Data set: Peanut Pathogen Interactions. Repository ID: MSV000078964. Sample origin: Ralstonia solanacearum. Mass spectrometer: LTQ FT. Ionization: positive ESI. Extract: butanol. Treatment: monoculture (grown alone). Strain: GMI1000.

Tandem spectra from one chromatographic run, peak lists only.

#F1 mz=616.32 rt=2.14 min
> 331.133 999
> 332.121 197
> 497.389 145
> 542.403 221
> 571.180 243
> 583.268 308
> 585.418 133
> 597.399 631
> 598.448 362
> 599.380 178

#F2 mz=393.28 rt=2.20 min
> 281.136 98
> 320.355 40
> 333.148 40
> 347.232 56
> 349.238 107
> 357.189 45
> 361.145 44
> 374.442 51
> 375.201 269
> 376.314 999

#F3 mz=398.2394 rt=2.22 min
> 175.038 172
> 286.141 312
> 287.175 218
> 299.223 167
> 315.187 738
> 371.129 527
> 381.188 289
> 382.186 889
> 383.165 999
> 384.196 324

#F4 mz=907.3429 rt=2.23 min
> 415.166 24
> 485.209 51
> 515.162 999
> 516.171 305
> 517.275 40
> 533.293 55
> 685.375 454

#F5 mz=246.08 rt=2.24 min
> 85.980 128
> 87.982 72
> 106.000 135
> 129.029 182
> 147.012 87
> 187.111 74
> 218.003 148
> 227.236 999
> 228.250 920
> 229.179 425

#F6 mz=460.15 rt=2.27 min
> 382.326 240
> 383.201 270
> 386.198 911
> 399.233 395
> 400.298 906
> 415.184 409
> 417.210 233
> 427.171 246
> 441.187 999
> 442.186 422

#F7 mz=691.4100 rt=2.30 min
> 419.203 195
> 463.217 999
> 464.262 180
> 503.245 184
> 511.127 175
> 529.117 220
> 549.505 177
> 631.204 212
> 647.158 156
> 673.345 282

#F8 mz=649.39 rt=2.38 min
> 419.217 875
> 420.242 939
> 531.077 687
> 571.203 645
> 604.420 334
> 605.337 331
> 616.289 413
> 617.333 356
> 630.329 946
> 631.249 999

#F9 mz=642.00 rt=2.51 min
> 515.301 398
> 555.402 552
> 569.269 376
> 595.315 780
> 597.328 413
> 605.372 389
> 609.196 429
> 623.307 999
> 624.227 467
> 625.307 733

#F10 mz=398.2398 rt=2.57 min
> 175.127 228
> 286.147 279
> 299.088 274
> 315.025 813
> 371.053 787
> 381.198 287
> 382.208 999
> 383.208 975
> 384.252 313
> 398.240 463

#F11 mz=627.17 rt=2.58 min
> 513.247 234
> 514.308 195
> 537.123 329
> 539.309 240
> 569.330 248
> 582.363 264
> 591.263 999
> 594.390 436
> 608.374 492
> 609.317 431

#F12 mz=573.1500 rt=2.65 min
> 233.063 638
> 331.126 244
> 381.189 330
> 451.156 737
> 453.222 267
> 500.404 939
> 529.232 250
> 540.278 239
> 554.322 999
> 555.294 716

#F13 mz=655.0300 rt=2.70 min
> 375.104 259
> 510.338 214
> 534.283 338
> 595.403 269
> 598.108 387
> 610.305 368
> 622.400 314
> 635.890 200
> 636.509 999
> 637.574 253

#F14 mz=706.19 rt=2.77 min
> 419.199 111
> 463.205 999
> 464.259 156
> 585.464 193
> 599.143 102
> 617.424 120
> 661.327 133
> 663.378 263
> 673.494 207
> 687.326 188

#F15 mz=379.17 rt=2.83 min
> 209.086 88
> 210.129 167
> 211.158 170
> 293.148 91
> 294.153 545
> 295.154 922
> 302.128 128
> 303.145 424
> 304.152 999
> 360.170 594

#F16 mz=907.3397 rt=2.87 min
> 485.204 45
> 515.175 999
> 516.186 272
> 517.235 36
> 533.213 53
> 685.381 453

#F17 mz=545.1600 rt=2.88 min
> 323.183 186
> 345.199 174
> 456.235 295
> 457.296 243
> 472.385 497
> 503.345 329
> 507.394 464
> 508.284 999
> 526.259 537
> 527.240 520

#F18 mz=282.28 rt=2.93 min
> 134.996 47
> 148.989 68
> 163.028 65
> 177.155 71
> 198.191 53
> 247.157 773
> 250.129 342
> 264.312 85
> 265.185 999
> 266.079 53

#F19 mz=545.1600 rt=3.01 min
> 323.196 173
> 345.109 200
> 406.386 174
> 456.280 135
> 472.372 999
> 503.406 102
> 507.371 181
> 508.330 525
> 526.359 128
> 527.241 249

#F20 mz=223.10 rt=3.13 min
> 164.996 222
> 177.030 999
> 179.103 183
> 181.044 440
> 191.089 251
> 193.163 273
> 195.021 257
> 204.931 833
> 207.011 565
> 214.087 321

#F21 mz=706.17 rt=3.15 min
> 419.200 208
> 463.276 999
> 464.323 210
> 547.303 298
> 585.371 222
> 661.237 233
> 663.419 360
> 673.356 294
> 687.318 457
> 688.275 236

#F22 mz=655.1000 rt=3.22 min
> 375.215 237
> 510.145 191
> 595.401 341
> 597.395 248
> 598.276 254
> 610.285 274
> 611.237 268
> 622.447 465
> 636.304 999
> 637.417 364

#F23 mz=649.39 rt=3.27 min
> 419.216 903
> 420.323 999
> 528.567 326
> 531.144 797
> 571.122 908
> 605.364 312
> 606.532 344
> 616.445 370
> 630.219 536
> 631.345 546

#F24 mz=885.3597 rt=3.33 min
> 649.207 262
> 650.262 103
> 689.205 241
> 690.295 94
> 729.237 30
> 767.169 999
> 768.165 377
> 807.184 644
> 808.251 262

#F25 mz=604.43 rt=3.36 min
> 375.198 999
> 376.348 131
> 464.366 138
> 483.366 518
> 530.427 608
> 559.258 149
> 561.370 302
> 571.422 291
> 585.323 521
> 586.365 195

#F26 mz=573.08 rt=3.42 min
> 233.062 338
> 381.103 303
> 432.178 221
> 451.181 491
> 453.249 321
> 500.444 801
> 540.203 228
> 554.239 999
> 555.253 765
> 556.200 207

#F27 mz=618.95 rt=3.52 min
> 375.242 294
> 376.274 263
> 419.338 993
> 499.507 999
> 575.358 256
> 577.372 280
> 586.411 343
> 587.315 250
> 600.267 892
> 601.355 544

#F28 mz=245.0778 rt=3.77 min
> 106.017 135
> 129.029 195
> 146.980 142
> 175.144 144
> 200.229 94
> 216.962 111
> 218.083 175
> 227.160 999
> 228.119 963
> 229.016 363

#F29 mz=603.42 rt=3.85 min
> 331.204 217
> 375.131 999
> 382.147 175
> 480.329 217
> 483.390 478
> 523.208 194
> 561.440 346
> 570.429 278
> 584.335 353
> 585.363 365

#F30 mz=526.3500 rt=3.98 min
> 256.269 50
> 270.319 84
> 283.272 102
> 347.084 956
> 365.148 999
> 437.281 49
> 467.179 811
> 507.411 70
> 508.432 166
> 509.200 265

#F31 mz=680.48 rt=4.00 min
> 463.304 160
> 507.288 999
> 508.352 221
> 591.294 133
> 621.509 125
> 635.400 155
> 649.463 167
> 661.429 122
> 662.355 231
> 663.261 186

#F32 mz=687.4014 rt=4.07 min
> 375.153 401
> 419.169 816
> 459.215 475
> 509.169 319
> 614.510 363
> 644.387 271
> 655.364 707
> 656.463 353
> 669.446 611
> 670.433 999

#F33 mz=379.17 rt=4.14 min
> 210.127 175
> 211.054 144
> 293.168 119
> 294.144 551
> 295.162 910
> 302.143 110
> 303.158 411
> 304.147 999
> 347.283 93
> 360.150 548

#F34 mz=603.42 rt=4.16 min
> 331.160 178
> 375.215 999
> 480.230 329
> 483.389 472
> 529.362 149
> 558.298 143
> 561.355 392
> 570.474 280
> 584.346 469
> 585.416 353

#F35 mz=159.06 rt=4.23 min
> 56.921 175
> 60.907 34
> 98.916 999
> 116.850 436

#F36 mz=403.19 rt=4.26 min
> 270.220 833
> 283.335 999
> 356.942 392
> 359.287 260
> 374.990 348
> 384.433 421
> 385.245 700
> 386.306 370
> 387.096 471
> 388.083 458

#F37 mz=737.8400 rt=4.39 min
> 463.281 159
> 509.348 212
> 663.413 248
> 677.394 231
> 679.387 246
> 691.389 282
> 693.410 459
> 705.370 770
> 719.267 999
> 720.360 184

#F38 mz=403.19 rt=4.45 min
> 270.174 690
> 283.229 434
> 345.313 275
> 357.158 357
> 359.108 261
> 375.283 242
> 384.429 661
> 385.238 984
> 386.768 999
> 388.090 312

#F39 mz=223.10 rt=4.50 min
> 152.926 184
> 167.109 268
> 177.023 894
> 178.818 197
> 180.984 560
> 193.137 359
> 195.006 391
> 204.983 999
> 207.130 458
> 213.887 207

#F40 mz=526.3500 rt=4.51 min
> 270.213 129
> 283.335 85
> 347.060 999
> 365.150 984
> 437.281 60
> 467.178 794
> 482.335 53
> 507.375 73
> 508.479 156
> 509.188 214

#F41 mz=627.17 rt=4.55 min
> 375.133 183
> 438.253 219
> 514.358 290
> 539.319 355
> 554.297 189
> 590.581 203
> 591.331 999
> 594.451 259
> 608.352 613
> 609.363 280

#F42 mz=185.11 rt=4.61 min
> 110.971 251
> 111.983 611
> 123.064 614
> 138.984 147
> 141.017 89
> 149.076 125
> 152.984 445
> 157.045 293
> 166.932 438
> 168.031 999

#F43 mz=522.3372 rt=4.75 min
> 270.277 999
> 393.173 185
> 437.339 358
> 449.314 237
> 463.219 660
> 479.143 459
> 490.398 178
> 491.372 128
> 504.306 184
> 505.248 318

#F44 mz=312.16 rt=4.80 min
> 238.103 315
> 266.209 294
> 268.127 171
> 269.079 128
> 280.304 999
> 283.898 292
> 293.055 120
> 294.123 713
> 295.129 179
> 297.937 136

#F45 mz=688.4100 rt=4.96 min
> 375.240 389
> 419.220 999
> 459.229 483
> 509.204 345
> 527.285 327
> 629.146 376
> 655.437 551
> 656.429 225
> 669.376 740
> 670.386 409

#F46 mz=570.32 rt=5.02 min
> 284.298 306
> 285.241 316
> 287.092 999
> 311.288 323
> 312.280 313
> 419.211 267
> 435.169 337
> 525.303 246
> 551.275 496
> 552.287 290

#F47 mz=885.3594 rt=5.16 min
> 649.207 287
> 650.273 99
> 689.201 228
> 690.306 93
> 729.208 31
> 767.191 999
> 768.180 353
> 807.203 638
> 808.188 264

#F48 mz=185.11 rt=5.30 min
> 110.880 294
> 111.924 671
> 123.030 601
> 139.042 129
> 140.993 131
> 149.086 103
> 153.030 391
> 156.995 321
> 166.977 415
> 168.047 999

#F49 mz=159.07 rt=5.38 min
> 116.845 999
> 127.002 26

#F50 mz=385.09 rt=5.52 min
> 273.032 207
> 286.340 137
> 287.099 999
> 294.944 262
> 324.891 527
> 339.100 148
> 348.905 171
> 366.327 219
> 367.154 371
> 368.154 141

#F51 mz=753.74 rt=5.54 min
> 679.390 487
> 680.377 194
> 693.393 217
> 697.279 138
> 709.386 296
> 710.290 166
> 717.364 262
> 721.362 795
> 735.314 999
> 736.409 334

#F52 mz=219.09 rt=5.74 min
> 135.962 203
> 158.862 999
> 161.015 258
> 173.009 776
> 174.917 432
> 176.934 273
> 190.962 352
> 192.058 282
> 201.092 979
> 210.103 221

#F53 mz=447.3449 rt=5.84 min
> 301.181 287
> 333.185 355
> 374.214 384
> 401.226 261
> 403.273 999
> 404.262 342
> 415.202 671
> 429.238 471
> 430.171 967
> 431.199 318

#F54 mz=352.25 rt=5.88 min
> 123.074 206
> 210.049 188
> 216.900 999
> 278.168 743
> 282.068 978
> 305.195 505
> 306.073 215
> 319.212 159
> 333.334 351
> 334.182 625

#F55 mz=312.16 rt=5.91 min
> 200.071 119
> 227.081 90
> 266.017 258
> 268.185 126
> 269.058 86
> 280.201 999
> 283.985 144
> 294.167 682
> 295.160 137
> 297.807 94

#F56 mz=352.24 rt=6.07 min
> 122.993 149
> 209.970 133
> 216.960 923
> 278.140 442
> 282.149 999
> 305.231 329
> 306.188 178
> 320.151 122
> 334.225 469
> 335.307 125

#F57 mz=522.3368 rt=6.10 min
> 245.038 158
> 270.298 761
> 298.295 999
> 437.217 301
> 448.367 138
> 449.373 256
> 463.258 596
> 479.344 266
> 491.355 253
> 505.323 299

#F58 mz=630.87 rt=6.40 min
> 375.220 999
> 376.176 152
> 508.286 143
> 543.403 167
> 556.421 302
> 586.364 148
> 592.251 129
> 595.370 393
> 612.313 585
> 613.286 334

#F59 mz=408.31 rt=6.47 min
> 296.304 450
> 303.156 247
> 334.323 302
> 350.170 323
> 351.349 192
> 362.212 232
> 372.190 208
> 376.177 347
> 390.181 999
> 398.904 202

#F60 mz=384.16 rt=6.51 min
> 300.328 396
> 327.315 268
> 328.208 352
> 338.287 310
> 354.150 310
> 356.146 269
> 366.105 999
> 367.212 658
> 368.207 297
> 369.004 321

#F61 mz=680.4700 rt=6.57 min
> 309.368 152
> 463.318 166
> 507.260 999
> 508.313 260
> 607.280 154
> 635.417 155
> 648.411 174
> 649.320 204
> 662.360 254
> 663.208 238

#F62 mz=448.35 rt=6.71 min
> 303.093 190
> 333.267 247
> 373.229 255
> 374.163 278
> 403.248 550
> 404.151 348
> 415.232 430
> 429.253 374
> 430.187 999
> 431.245 220

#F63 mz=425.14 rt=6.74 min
> 341.233 46
> 350.245 62
> 351.202 241
> 365.193 73
> 378.341 47
> 392.250 47
> 393.254 285
> 406.199 112
> 407.293 999
> 408.296 69

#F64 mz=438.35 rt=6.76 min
> 303.085 999
> 304.088 375
> 363.276 40
> 364.276 42
> 405.201 47
> 406.144 49
> 407.163 77
> 408.174 56
> 419.231 85
> 420.237 139

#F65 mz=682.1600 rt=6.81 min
> 331.145 196
> 419.259 378
> 435.107 220
> 463.305 258
> 507.291 182
> 557.307 382
> 597.399 999
> 623.346 170
> 663.251 163
> 664.362 289

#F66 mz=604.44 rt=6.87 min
> 375.237 999
> 464.347 203
> 483.347 883
> 523.298 260
> 530.422 748
> 559.319 241
> 561.333 572
> 571.456 349
> 585.286 577
> 586.338 493

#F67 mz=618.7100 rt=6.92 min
> 375.232 460
> 419.254 633
> 478.467 292
> 498.849 404
> 499.533 649
> 544.542 999
> 585.542 441
> 586.402 471
> 600.399 763
> 601.301 390

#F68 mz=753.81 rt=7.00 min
> 679.408 419
> 680.515 146
> 693.332 196
> 707.340 195
> 709.341 192
> 710.417 121
> 717.395 216
> 721.433 547
> 735.328 999
> 736.305 251

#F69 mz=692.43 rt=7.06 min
> 463.240 999
> 464.248 244
> 550.558 134
> 648.332 150
> 649.432 244
> 659.411 126
> 660.431 166
> 673.457 167
> 674.391 488
> 675.342 142

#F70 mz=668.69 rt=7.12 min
> 369.278 170
> 425.248 79
> 435.206 74
> 593.177 71
> 635.323 999
> 636.322 153
> 637.326 88
> 649.368 98
> 650.314 108
> 651.255 106

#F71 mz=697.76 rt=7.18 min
> 415.211 819
> 419.330 314
> 597.256 344
> 609.171 266
> 637.348 221
> 639.299 432
> 651.273 223
> 653.299 498
> 665.249 627
> 679.279 999

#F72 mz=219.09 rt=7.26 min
> 149.143 158
> 158.847 721
> 172.998 891
> 175.042 362
> 176.866 293
> 188.982 157
> 190.853 242
> 192.126 246
> 200.916 999
> 209.856 209

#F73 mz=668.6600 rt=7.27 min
> 369.237 207
> 425.325 100
> 557.394 81
> 623.320 83
> 635.324 999
> 636.350 112
> 637.417 109
> 649.391 143
> 650.243 163
> 651.275 146

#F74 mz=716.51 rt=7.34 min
> 419.254 999
> 459.258 413
> 460.287 317
> 463.439 933
> 629.391 330
> 642.483 338
> 672.379 648
> 680.406 289
> 697.734 586
> 698.480 863

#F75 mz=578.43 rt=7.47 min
> 419.133 321
> 503.397 213
> 504.370 999
> 505.324 218
> 545.430 242
> 546.306 211
> 547.276 554
> 559.371 360
> 560.341 445
> 561.282 385

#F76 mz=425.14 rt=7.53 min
> 341.258 47
> 350.248 55
> 351.215 232
> 365.147 60
> 378.218 46
> 392.218 50
> 393.250 289
> 406.208 106
> 407.303 999
> 408.312 73

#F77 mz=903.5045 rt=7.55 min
> 784.227 229
> 785.192 650
> 817.469 360
> 858.701 358
> 859.548 377
> 870.382 353
> 871.465 496
> 884.511 708
> 885.396 999
> 886.345 283

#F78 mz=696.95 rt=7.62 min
> 415.248 536
> 419.213 270
> 508.338 374
> 609.396 153
> 636.491 241
> 652.412 322
> 653.364 199
> 664.433 547
> 678.319 999
> 679.345 401

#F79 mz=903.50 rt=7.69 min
> 785.183 836
> 817.464 502
> 842.608 252
> 858.350 374
> 859.401 463
> 870.446 281
> 871.538 486
> 872.748 300
> 884.533 909
> 885.497 999

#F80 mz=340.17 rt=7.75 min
> 178.040 107
> 227.066 110
> 266.136 137
> 294.202 240
> 304.295 431
> 307.217 161
> 312.034 130
> 321.326 296
> 322.242 999
> 325.109 292

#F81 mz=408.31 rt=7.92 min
> 293.127 255
> 296.256 335
> 303.093 231
> 320.199 155
> 334.259 269
> 350.201 155
> 362.257 151
> 372.199 149
> 376.234 304
> 390.102 999

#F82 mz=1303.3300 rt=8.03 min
> 479.418 310
> 1031.320 496
> 1228.907 520
> 1230.165 571
> 1242.412 410
> 1258.480 855
> 1272.701 554
> 1284.610 999
> 1285.441 684
> 1293.715 366

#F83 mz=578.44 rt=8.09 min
> 504.365 999
> 505.369 716
> 533.313 396
> 535.197 464
> 545.401 484
> 546.562 378
> 547.316 881
> 559.591 487
> 560.432 656
> 561.309 583

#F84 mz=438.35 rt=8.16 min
> 303.090 999
> 304.174 384
> 364.217 58
> 377.147 42
> 405.249 56
> 406.249 60
> 407.171 56
> 408.151 73
> 419.272 96
> 420.231 172

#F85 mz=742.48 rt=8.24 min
> 459.207 320
> 463.278 115
> 600.450 182
> 697.533 203
> 698.347 999
> 709.495 103
> 710.375 103
> 723.547 160
> 724.396 313
> 725.364 100

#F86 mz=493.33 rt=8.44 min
> 381.276 752
> 393.267 259
> 419.278 473
> 431.250 230
> 435.322 244
> 447.025 250
> 449.181 238
> 461.291 475
> 463.204 390
> 475.098 999

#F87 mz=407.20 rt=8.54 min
> 248.145 616
> 266.184 999
> 349.125 755
> 360.246 180
> 361.201 226
> 369.754 214
> 371.077 191
> 375.290 235
> 388.231 233
> 389.225 427

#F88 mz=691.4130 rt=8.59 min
> 463.180 999
> 464.250 335
> 550.416 193
> 632.291 192
> 649.360 375
> 659.420 320
> 660.398 406
> 673.641 519
> 674.403 541
> 675.225 534

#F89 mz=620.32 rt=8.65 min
> 376.273 253
> 419.260 604
> 495.275 673
> 499.347 999
> 559.334 267
> 575.257 393
> 577.256 381
> 587.277 685
> 601.268 602
> 602.292 240

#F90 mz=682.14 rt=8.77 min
> 463.291 516
> 557.274 695
> 565.494 447
> 597.442 999
> 621.406 450
> 635.300 557
> 637.526 785
> 649.307 804
> 663.514 905
> 664.377 660

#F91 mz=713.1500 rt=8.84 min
> 375.300 49
> 463.278 59
> 571.362 206
> 641.368 55
> 668.581 122
> 669.432 999
> 680.404 210
> 681.360 80
> 694.305 116
> 695.319 125

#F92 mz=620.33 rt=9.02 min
> 376.301 334
> 419.300 571
> 495.390 255
> 499.395 771
> 546.375 503
> 573.234 290
> 577.398 265
> 587.250 785
> 601.312 999
> 602.309 375

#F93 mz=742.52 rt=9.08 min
> 459.212 226
> 460.246 122
> 600.451 251
> 655.204 119
> 668.425 153
> 697.598 357
> 698.353 999
> 710.458 303
> 723.514 155
> 724.369 418

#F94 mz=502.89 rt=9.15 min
> 281.169 495
> 364.280 203
> 415.082 149
> 430.423 999
> 459.189 143
> 470.169 135
> 471.261 217
> 484.144 311
> 485.179 416
> 486.292 136

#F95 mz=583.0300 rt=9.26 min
> 455.191 462
> 456.301 999
> 496.272 454
> 509.269 232
> 510.257 782
> 525.410 256
> 547.334 253
> 550.366 422
> 564.295 503
> 565.215 480

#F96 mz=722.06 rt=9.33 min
> 465.315 191
> 533.289 257
> 647.309 226
> 661.394 389
> 675.531 237
> 677.346 397
> 679.478 251
> 689.323 859
> 703.294 999
> 704.387 217

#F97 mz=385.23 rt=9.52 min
> 273.014 171
> 276.964 136
> 287.104 999
> 294.883 450
> 324.913 859
> 339.268 139
> 348.908 155
> 353.155 138
> 367.018 699
> 368.198 162

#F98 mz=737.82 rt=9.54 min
> 663.174 366
> 677.340 294
> 679.447 311
> 691.392 364
> 693.379 424
> 701.477 270
> 705.273 999
> 707.307 209
> 719.396 977
> 720.275 402

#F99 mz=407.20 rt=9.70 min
> 248.186 526
> 266.094 999
> 282.255 145
> 349.213 390
> 360.444 132
> 361.202 195
> 369.873 212
> 375.296 261
> 388.222 197
> 389.229 467

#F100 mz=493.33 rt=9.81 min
> 243.020 408
> 297.090 224
> 331.039 222
> 381.317 933
> 419.341 907
> 421.227 330
> 433.293 333
> 461.199 462
> 463.248 521
> 475.029 999

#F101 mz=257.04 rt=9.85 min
> 87.956 999
> 101.894 632
> 115.945 326
> 130.061 176
> 144.027 155
> 200.213 160
> 211.033 298
> 225.010 266
> 239.023 537
> 240.168 278

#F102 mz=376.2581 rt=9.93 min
> 209.125 221
> 210.083 66
> 219.120 26
> 275.196 60
> 293.303 999
> 294.267 180
> 302.188 979
> 303.147 198
> 358.185 275
> 359.198 92

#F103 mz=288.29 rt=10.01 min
> 87.973 266
> 105.889 975
> 155.983 71
> 156.993 168
> 175.027 424
> 229.081 133
> 242.118 59
> 253.120 70
> 270.180 999
> 271.110 710
